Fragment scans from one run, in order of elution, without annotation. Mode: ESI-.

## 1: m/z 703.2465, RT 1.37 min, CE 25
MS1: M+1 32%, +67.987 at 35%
```
> 86.007 <43>
> 110.929 <46>
> 112.984 <129>
> 133.876 <47>
> 152.994 <358>
> 220.907 <48>
> 241.010 <114>
> 303.230 <316>
> 315.045 <139>
> 619.286 <999>
```

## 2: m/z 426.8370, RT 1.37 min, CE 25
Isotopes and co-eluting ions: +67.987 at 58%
```
> 146.937 <312>
> 174.954 <999>
> 190.927 <392>
> 218.978 <115>
> 258.915 <107>
> 274.143 <116>
> 341.263 <113>
```

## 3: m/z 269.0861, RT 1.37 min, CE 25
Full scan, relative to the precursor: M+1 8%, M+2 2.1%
```
> 89.023 <999>
> 101.023 <18>
> 113.023 <11>
> 119.033 <17>
> 179.054 <15>
> 185.003 <19>
```

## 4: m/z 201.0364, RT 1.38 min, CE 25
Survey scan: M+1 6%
```
> 89.023 <999>
> 139.111 <27>
> 183.101 <13>
> 201.036 <102>
```

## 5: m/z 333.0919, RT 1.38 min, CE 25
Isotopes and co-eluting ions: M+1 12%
```
> 89.023 <999>
> 112.890 <23>
> 112.984 <350>
> 200.054 <62>
> 228.173 <40>
> 228.194 <36>
> 243.061 <325>
> 248.898 <33>
> 265.146 <77>
```

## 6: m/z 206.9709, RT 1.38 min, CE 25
```
> 84.061 <25>
> 99.941 <19>
> 118.991 <169>
> 121.027 <67>
> 138.999 <83>
> 161.044 <81>
> 162.981 <999>
> 206.971 <491>
```

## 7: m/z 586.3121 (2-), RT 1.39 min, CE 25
```
> 87.643 <81>
> 89.095 <56>
> 96.300 <56>
> 104.586 <58>
> 110.925 <72>
> 112.984 <69>
> 218.028 <61>
> 257.226 <136>
> 301.215 <999>
> 467.968 <60>
> 515.487 <62>
> 526.292 <796>
> 548.836 <65>
> 591.975 <60>
> 594.240 <63>
```

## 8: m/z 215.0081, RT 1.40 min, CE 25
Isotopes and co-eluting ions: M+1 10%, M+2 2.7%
```
> 214.969 <5>
> 215.008 <999>
> 215.047 <6>
> 215.057 <9>
> 215.127 <6>
```

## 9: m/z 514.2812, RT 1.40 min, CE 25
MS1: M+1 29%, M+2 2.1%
```
> 128.567 <10>
> 514.281 <999>
```

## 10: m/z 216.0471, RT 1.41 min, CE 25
```
> 89.023 <370>
> 104.034 <999>
> 144.007 <326>
> 148.043 <217>
> 216.048 <252>
```

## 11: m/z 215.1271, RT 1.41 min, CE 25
```
> 214.958 <7>
> 215.008 <999>
> 215.047 <7>
> 215.056 <6>
> 215.126 <7>
```

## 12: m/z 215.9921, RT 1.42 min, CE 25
```
> 89.023 <25>
> 104.034 <61>
> 144.007 <23>
> 148.042 <16>
> 215.992 <999>
```

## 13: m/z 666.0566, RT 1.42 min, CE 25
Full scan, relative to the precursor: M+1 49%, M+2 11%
```
> 152.994 <9>
> 472.404 <5>
> 514.283 <16>
> 582.220 <6>
> 636.065 <7>
> 666.056 <999>
```

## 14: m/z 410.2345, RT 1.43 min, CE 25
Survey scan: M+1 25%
```
> 108.894 <17>
> 241.958 <20>
> 325.931 <22>
> 410.234 <999>
```

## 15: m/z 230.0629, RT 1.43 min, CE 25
```
> 89.023 <291>
> 99.924 <117>
> 118.049 <999>
> 131.034 <28>
> 134.831 <24>
> 146.044 <82>
> 173.962 <29>
> 181.896 <35>
> 183.992 <28>
> 185.924 <58>
> 185.961 <185>
> 186.036 <45>
> 202.002 <188>
> 230.061 <198>
```

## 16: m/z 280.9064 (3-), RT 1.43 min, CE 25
```
> 84.700 <36>
> 98.268 <57>
> 112.984 <999>
> 113.880 <36>
> 124.006 <101>
> 128.958 <102>
> 134.142 <36>
> 148.984 <38>
> 151.025 <61>
> 227.027 <116>
> 227.050 <62>
> 234.931 <98>
> 237.185 <47>
> 251.094 <72>
> 301.538 <86>
> 339.351 <41>
> 347.769 <41>
> 621.242 <43>
> 662.009 <48>
```

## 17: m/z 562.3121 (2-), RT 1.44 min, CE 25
```
> 110.937 <53>
> 124.006 <34>
> 129.029 <42>
> 143.884 <36>
> 173.534 <35>
> 222.235 <36>
> 231.652 <36>
> 277.215 <999>
> 480.047 <42>
> 502.291 <792>
> 528.332 <55>
```

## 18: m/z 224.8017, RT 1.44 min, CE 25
```
> 89.023 <67>
> 92.011 <8>
> 96.958 <13>
> 112.984 <55>
> 124.006 <11>
> 126.903 <64>
> 130.096 <7>
> 131.011 <49>
> 137.095 <8>
> 144.891 <9>
> 156.997 <14>
> 157.010 <33>
> 163.112 <8>
> 181.159 <8>
> 220.939 <9>
> 224.802 <999>
```

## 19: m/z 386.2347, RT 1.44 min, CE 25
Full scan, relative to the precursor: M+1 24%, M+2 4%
```
> 96.556 <15>
> 96.563 <11>
> 101.101 <7>
> 233.992 <11>
> 386.234 <999>
```

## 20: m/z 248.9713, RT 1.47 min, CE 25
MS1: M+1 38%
```
> 112.984 <238>
> 130.120 <12>
> 136.908 <11>
> 151.024 <59>
> 180.911 <76>
> 181.068 <14>
> 205.914 <16>
> 228.792 <15>
> 248.971 <999>
```

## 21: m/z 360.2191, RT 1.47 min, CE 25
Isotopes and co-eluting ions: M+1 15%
```
> 90.051 <30>
> 124.006 <110>
> 134.045 <35>
> 191.993 <37>
> 229.995 <54>
> 360.219 <999>
```

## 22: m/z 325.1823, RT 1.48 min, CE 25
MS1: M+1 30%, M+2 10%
```
> 89.023 <88>
> 104.952 <15>
> 138.026 <15>
> 140.148 <13>
> 144.957 <20>
> 157.010 <52>
> 188.947 <32>
> 267.070 <36>
> 307.190 <21>
> 325.182 <999>
```

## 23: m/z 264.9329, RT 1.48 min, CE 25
```
> 96.958 <79>
> 112.984 <999>
> 124.006 <100>
> 180.910 <235>
```

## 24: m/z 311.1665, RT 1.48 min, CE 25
```
> 80.943 <25>
> 89.023 <112>
> 90.026 <34>
> 144.884 <28>
> 146.960 <77>
> 155.996 <26>
> 158.977 <99>
> 174.954 <771>
> 222.848 <28>
> 226.803 <73>
> 249.220 <32>
> 293.210 <191>
> 311.167 <999>
```

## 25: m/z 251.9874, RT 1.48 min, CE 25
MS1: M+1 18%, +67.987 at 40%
```
> 124.006 <390>
> 144.882 <16>
> 168.026 <999>
> 184.000 <60>
> 251.987 <44>
```

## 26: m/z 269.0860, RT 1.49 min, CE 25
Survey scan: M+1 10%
```
> 89.023 <999>
> 101.022 <15>
> 113.023 <20>
> 119.033 <18>
> 179.053 <19>
> 200.970 <17>
> 225.220 <13>
```

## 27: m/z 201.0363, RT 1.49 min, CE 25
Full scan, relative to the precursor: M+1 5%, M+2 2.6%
```
> 89.023 <999>
> 139.111 <31>
> 157.085 <11>
> 183.101 <17>
> 201.036 <102>
```

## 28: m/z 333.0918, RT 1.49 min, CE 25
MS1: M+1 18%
```
> 89.023 <999>
> 112.984 <435>
> 124.006 <32>
> 180.911 <36>
> 180.971 <42>
> 200.055 <35>
> 243.060 <354>
> 248.899 <84>
> 265.146 <66>
```

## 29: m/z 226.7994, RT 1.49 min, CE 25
```
> 75.694 <10>
> 78.663 <10>
> 98.262 <12>
> 117.901 <8>
> 126.214 <10>
> 126.904 <28>
> 130.982 <29>
> 158.977 <125>
> 173.008 <11>
> 180.910 <18>
> 183.101 <13>
> 183.138 <14>
> 226.799 <999>
```

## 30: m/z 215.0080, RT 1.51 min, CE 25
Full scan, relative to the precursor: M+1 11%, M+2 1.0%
```
> 214.959 <5>
> 215.008 <999>
> 215.047 <7>
> 215.056 <8>
> 215.127 <5>
```

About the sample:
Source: Mus musculus
Mass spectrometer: Thermo Q Exactive Plus Orbitrap
Study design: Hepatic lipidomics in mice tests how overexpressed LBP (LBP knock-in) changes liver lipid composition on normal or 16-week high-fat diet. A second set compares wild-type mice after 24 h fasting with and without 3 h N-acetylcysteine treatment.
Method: negative mode, reversed phase C18
Genotype: LBP overexpression knock-in (LBP KI/KI)
Material: liver
Time: 16 weeks
Treatment: normal diet
Project: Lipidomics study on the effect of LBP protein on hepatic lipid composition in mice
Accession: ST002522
